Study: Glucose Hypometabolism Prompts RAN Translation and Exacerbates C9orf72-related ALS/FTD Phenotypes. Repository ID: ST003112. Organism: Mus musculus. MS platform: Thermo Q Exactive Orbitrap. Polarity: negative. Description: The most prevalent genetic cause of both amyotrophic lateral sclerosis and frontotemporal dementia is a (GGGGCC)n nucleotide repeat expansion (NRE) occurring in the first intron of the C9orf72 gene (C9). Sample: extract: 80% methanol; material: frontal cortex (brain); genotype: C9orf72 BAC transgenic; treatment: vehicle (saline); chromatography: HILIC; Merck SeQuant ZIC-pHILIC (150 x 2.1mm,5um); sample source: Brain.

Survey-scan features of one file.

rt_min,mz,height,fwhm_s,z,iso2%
11.09,367.989,5.8e4,10,-,-
11.09,112.015,3.7e4,46,-,-
11.09,112.012,3.1e4,18,-,-
11.09,651.113,3.1e4,7,-,-
11.09,189.077,3.0e4,8,-,-
11.09,167.046,3.0e4,16,-,-
11.09,254.067,2.9e4,11,-,-
11.09,215.033,2.8e4,12,-,-
11.11,122.025,1.8e5,27,-,-
11.11,324.093,1.5e5,11,-,-
11.11,174.992,7.3e4,20,-,-
11.11,344.032,5.1e4,11,-,-
11.11,942.226,4.0e4,6,-,-
11.11,171.020,3.9e4,17,-,-
11.11,175.061,3.4e4,11,-,-
11.11,347.025,3.2e4,13,-,-
11.11,332.045,3.2e4,10,-,-
11.11,127.999,2.9e4,9,-,-
11.11,158.127,2.8e4,10,-,-
11.11,318.077,2.7e4,8,-,-
11.13,306.062,3.1e5,13,-,-
11.13,635.142,2.7e5,12,1,-
11.13,125.900,9.7e4,10,-,-
11.13,306.048,7.5e4,15,-,-
11.13,127.003,7.1e4,5,-,-
11.13,920.244,5.4e4,7,-,-
11.13,404.054,3.7e4,12,-,-
11.13,369.986,3.6e4,8,-,-
11.13,119.025,3.5e4,19,-,-
11.13,133.052,3.0e4,8,-,-
11.13,100.986,2.9e4,14,-,-
11.13,305.345,2.8e4,7,-,-
11.15,116.035,3.2e5,193,-,-
11.15,211.001,2.5e5,11,-,-
11.15,299.038,2.4e5,13,-,-
11.15,481.100,1.6e5,11,-,-
11.15,185.082,4.7e4,24,-,-
11.15,657.124,3.6e4,8,-,-
11.15,115.015,3.5e4,5,-,-
11.15,205.072,3.3e4,19,-,-
11.16,563.183,1.1e5,9,-,-
11.16,212.999,7.6e4,9,-,-
11.16,166.054,4.7e4,11,-,-
11.16,173.958,4.6e4,4,-,-
11.16,470.061,3.9e4,6,-,-
11.16,382.135,3.8e4,6,-,-
11.16,87.045,3.1e4,16,-,-
11.18,159.066,9.8e4,21,-,-
11.18,355.979,5.8e4,8,-,-
11.18,368.065,5.7e4,20,-,-
11.18,490.094,5.3e4,11,-,-
11.18,497.092,3.8e4,12,-,-
11.20,190.015,3.5e5,7,-,-
11.20,356.976,2.3e5,7,-,-
11.20,522.087,1.7e5,18,-,-
11.20,83.014,1.1e5,5,-,-
11.20,374.053,1.0e5,8,-,-
11.20,475.111,1.0e5,6,-,-
11.20,193.014,6.8e4,30,-,-
11.22,379.069,2.5e5,6,-,-
11.22,371.083,1.9e5,7,-,-
11.22,349.041,1.4e5,18,-,-
11.22,146.025,1.1e5,36,-,-
11.22,357.027,8.6e4,7,-,-
11.22,362.051,7.7e4,13,-,-
11.22,258.062,7.4e4,8,-,-
11.22,131.091,7.2e4,11,-,-
11.22,493.108,6.9e4,7,-,-
11.22,166.051,5.6e4,56,-,-
11.22,387.067,2.2e4,7,-,-
11.24,123.902,3.3e5,51,-,-
11.24,102.020,3.2e5,72,-,-
11.24,374.041,2.9e5,19,-,-
11.24,175.009,1.8e5,18,-,-
11.24,329.112,1.7e5,9,-,-
11.24,175.042,1.7e5,19,-,-
11.24,436.023,1.7e5,15,-,-
11.24,316.084,1.2e5,12,-,-
11.24,188.056,1.0e5,13,-,-
11.24,382.063,7.8e4,4,-,-
11.24,296.942,4.6e4,9,-,-
11.24,86.000,4.4e4,15,-,-
11.26,354.064,9.1e4,7,-,-
11.26,278.002,8.1e4,13,-,-
11.26,343.091,4.4e4,9,-,-
11.26,526.072,3.3e4,12,-,-
11.28,320.062,2.3e5,9,-,-
11.28,145.804,2.1e5,9,-,-
11.28,293.099,2.0e5,9,-,-
11.28,125.900,1.5e5,8,-,-
11.28,283.264,1.4e5,47,-,-
11.28,244.013,9.1e4,12,-,-
11.28,337.089,8.5e4,13,-,-
11.30,113.024,3.3e5,24,-,-
11.30,71.014,2.8e5,15,-,-
11.30,504.091,2.1e5,14,-,-
11.30,330.064,2.1e5,12,-,-
11.30,201.021,1.5e5,15,-,-
11.30,127.004,1.3e5,28,-,-
11.30,419.009,1.2e5,6,-,-
